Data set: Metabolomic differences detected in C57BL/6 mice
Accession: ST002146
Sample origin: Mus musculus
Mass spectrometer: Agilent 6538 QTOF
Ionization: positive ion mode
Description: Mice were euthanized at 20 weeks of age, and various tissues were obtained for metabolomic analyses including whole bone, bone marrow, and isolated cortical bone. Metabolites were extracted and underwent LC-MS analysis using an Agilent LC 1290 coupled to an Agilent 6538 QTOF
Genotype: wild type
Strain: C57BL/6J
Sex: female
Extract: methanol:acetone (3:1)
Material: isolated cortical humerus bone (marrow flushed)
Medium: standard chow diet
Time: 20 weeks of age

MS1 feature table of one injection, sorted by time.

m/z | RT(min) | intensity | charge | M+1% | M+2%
140.540 | 7.02 | 4.3e3 | - | - | -
279.642 | 7.02 | 3.8e3 | - | - | -
538.414 | 7.02 | 3.8e3 | - | - | -
991.660 | 7.02 | 3.6e3 | - | - | -
282.014 | 7.02 | 3.0e3 | - | - | -
259.652 | 7.02 | 3.0e3 | - | - | -
252.954 | 7.02 | 2.8e3 | - | - | -
156.517 | 7.02 | 2.6e3 | - | - | -
240.235 | 7.02 | 2.6e3 | - | - | -
550.253 | 7.02 | 2.3e3 | - | - | -
611.314 | 7.02 | 2.0e3 | 2 | 72 | -
529.822 | 7.02 | 2.0e3 | - | - | -
552.253 | 7.02 | 2.0e3 | - | - | -
577.278 | 7.02 | 1.3e3 | - | - | -
195.997 | 7.02 | 1.2e3 | - | - | -
145.951 | 7.02 | 1.2e3 | - | - | -
586.304 | 7.04 | 7.5e3 | - | - | -
478.320 | 7.04 | 5.2e3 | 1 | 44 | -
317.606 | 7.04 | 4.9e3 | - | - | -
603.292 | 7.04 | 4.5e3 | - | - | -
598.263 | 7.04 | 4.5e3 | 1 | 27 | -
597.268 | 7.04 | 4.3e3 | - | - | -
295.188 | 7.04 | 4.1e3 | - | - | -
296.050 | 7.04 | 3.5e3 | - | - | -
258.638 | 7.04 | 3.4e3 | - | - | -
576.267 | 7.04 | 3.3e3 | - | - | -
104.954 | 7.04 | 3.0e3 | - | - | -
276.632 | 7.04 | 2.6e3 | - | - | -
149.030 | 7.04 | 2.2e3 | - | - | -
578.273 | 7.04 | 2.2e3 | - | - | -
109.099 | 7.04 | 2.1e3 | - | - | -
654.290 | 7.04 | 1.6e3 | - | - | -
516.301 | 7.07 | 4.1e3 | - | - | -
309.618 | 7.07 | 3.0e3 | - | - | -
226.158 | 7.07 | 2.0e3 | - | - | -
536.399 | 7.07 | 1.9e3 | - | - | -
296.618 | 7.07 | 1.3e3 | - | - | -
610.309 | 7.09 | 1.7e3 | - | - | -
254.965 | 7.09 | 1.5e3 | - | - | -
238.830 | 7.09 | 1.1e3 | - | - | -
